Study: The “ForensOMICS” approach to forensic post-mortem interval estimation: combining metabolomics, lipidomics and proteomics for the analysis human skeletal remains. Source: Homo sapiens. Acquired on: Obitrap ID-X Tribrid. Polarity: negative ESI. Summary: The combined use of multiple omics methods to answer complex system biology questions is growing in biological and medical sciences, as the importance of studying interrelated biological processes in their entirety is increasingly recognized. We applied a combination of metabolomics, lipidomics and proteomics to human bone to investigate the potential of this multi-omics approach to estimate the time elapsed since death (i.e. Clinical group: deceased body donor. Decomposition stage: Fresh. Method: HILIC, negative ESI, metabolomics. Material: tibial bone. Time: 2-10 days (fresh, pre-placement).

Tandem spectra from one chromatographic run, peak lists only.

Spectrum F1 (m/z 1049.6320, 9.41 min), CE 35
strong (20-100%)	112.9850	181.0525	181.1926	182.8670	182.9402	640.1290	653.3510	782.6235	818.7463	887.1900

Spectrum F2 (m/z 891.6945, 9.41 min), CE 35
strong (20-100%)	106.0766	106.0805	136.0369	186.0788	241.8073	315.2956	337.7387	403.9705	422.9350	841.6802

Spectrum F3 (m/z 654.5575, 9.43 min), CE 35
strong (20-100%)	97.0706	142.1853	143.1801	171.1951	239.0855	324.1876	494.1346	552.2391	624.2177	654.5587

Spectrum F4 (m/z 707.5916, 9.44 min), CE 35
strong (20-100%)	97.9577	139.8837	147.8680	198.0130	215.1823	288.0237	325.3574	336.8242	371.9869	639.8220

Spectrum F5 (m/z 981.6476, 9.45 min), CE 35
strong (20-100%)	112.9849	276.3352	280.9810	323.3265	344.7265	351.3583	355.9032	386.0641	935.6663	941.5926

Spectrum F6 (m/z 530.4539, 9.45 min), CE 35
weak (0-5%)	71.0058	84.0085	177.8994	324.6661
strong (20-100%)	530.4545

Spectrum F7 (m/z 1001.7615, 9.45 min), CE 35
strong (20-100%)	104.9422	105.9164	109.9555	151.1201	171.9402	173.9449	220.1090	430.4344	455.9601	557.4729

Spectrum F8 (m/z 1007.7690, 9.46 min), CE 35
strong (20-100%)	114.8485	126.9567	143.1005	144.0783	213.9220	232.8563	287.9185	323.9616	886.6351	943.7834

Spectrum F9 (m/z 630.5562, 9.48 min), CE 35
strong (20-100%)	270.0326	325.7289	584.3708	622.5686

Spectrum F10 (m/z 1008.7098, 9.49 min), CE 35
medium (5-20%)	287.7839	317.1613	325.1554	522.4787	531.6322	777.1198	900.5120	913.1124
strong (20-100%)	972.7324	1008.7086

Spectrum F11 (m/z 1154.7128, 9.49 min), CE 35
strong (20-100%)	112.9850	201.0786	397.4526	478.3977	542.4135	624.3456	653.9435	673.7131	696.3141	972.7328

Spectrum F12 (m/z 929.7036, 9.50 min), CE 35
strong (20-100%)	106.1317	204.0253	211.0630	281.1373	404.2404	561.7701	630.1240

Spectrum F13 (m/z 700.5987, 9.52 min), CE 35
medium (5-20%)	105.9856	131.0919	136.8204	354.3902	457.5200	514.8062	522.3459	654.4412
strong (20-100%)	700.6029

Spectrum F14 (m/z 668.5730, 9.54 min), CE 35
strong (20-100%)	104.0725	106.1198	175.7856	249.2929	280.1662	299.1343	325.0934	335.9127	390.2110	490.9058

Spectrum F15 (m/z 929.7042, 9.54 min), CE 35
strong (20-100%)	143.9035	253.9480	275.1681	308.9252	341.0451	383.8931	438.6836	461.1257	484.2289

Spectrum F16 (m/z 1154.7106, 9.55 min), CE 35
strong (20-100%)	112.9849	121.9272	133.0165	148.9210	148.9289	151.8491	173.9256	276.0126	512.3872	972.7328

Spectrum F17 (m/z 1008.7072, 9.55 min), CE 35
medium (5-20%)	137.0540	141.0314	307.0556	385.8491
strong (20-100%)	692.6570	798.5545	972.7309	996.6713	1008.7079

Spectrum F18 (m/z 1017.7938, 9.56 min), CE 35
strong (20-100%)	99.8899	101.9434	126.0029	172.0553	254.9701	255.3005	437.9381	661.8082	888.0937

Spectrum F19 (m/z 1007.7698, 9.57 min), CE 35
strong (20-100%)	104.8887	148.1406	153.8733	255.2307	280.3033	393.1339	639.0834

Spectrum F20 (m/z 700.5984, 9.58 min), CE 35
strong (20-100%)	106.0931	138.1052	215.8731	372.9508	431.6575	464.2078	522.3456	645.2056	654.4416	700.6031

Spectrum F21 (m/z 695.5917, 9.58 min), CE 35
strong (20-100%)	89.0235	97.0659	184.1334	261.8632	588.7521	631.5258	672.8518

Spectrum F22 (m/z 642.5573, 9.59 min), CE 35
medium (5-20%)	276.7761	326.2344	501.8851	505.3189	574.1884
strong (20-100%)	463.2726	464.2740	506.3209	596.3712	642.5522

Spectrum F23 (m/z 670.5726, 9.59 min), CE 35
strong (20-100%)	94.9771	106.0984	144.0354	191.1935	327.1542	429.7891	568.0494	670.5759

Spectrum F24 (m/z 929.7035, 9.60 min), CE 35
strong (20-100%)	112.9848	123.9730	125.9915	231.2413	643.1357

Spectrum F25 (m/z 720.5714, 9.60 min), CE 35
medium (5-20%)	497.3825	537.0669	662.3033	674.3682	699.5011
strong (20-100%)	112.9857	288.1969	306.2083	628.5227	674.5592

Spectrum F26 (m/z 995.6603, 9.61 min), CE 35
medium (5-20%)	127.0494	134.0604	163.1206	168.0412	176.8235	180.9718	290.7181	356.7952
strong (20-100%)	112.9848	799.6654

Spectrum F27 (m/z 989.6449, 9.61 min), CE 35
medium (5-20%)	118.9655	286.7821	308.7228	344.3325	367.4323	738.0630	943.7827	984.3421
strong (20-100%)	146.9602	174.9550

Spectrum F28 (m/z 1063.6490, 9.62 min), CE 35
medium (5-20%)	116.8573	122.9286	136.8500	520.7921	591.5297
strong (20-100%)	112.9848	248.9591

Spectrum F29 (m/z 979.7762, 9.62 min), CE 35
medium (5-20%)	112.1439	136.9314	145.8350	247.3038	598.0634	603.2784	692.3788
strong (20-100%)	164.9262	801.5704	933.6652

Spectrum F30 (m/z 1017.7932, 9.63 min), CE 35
strong (20-100%)	105.1403	110.0385	143.8425	150.9130	261.1550	267.2273	415.3280	471.0717	773.0900
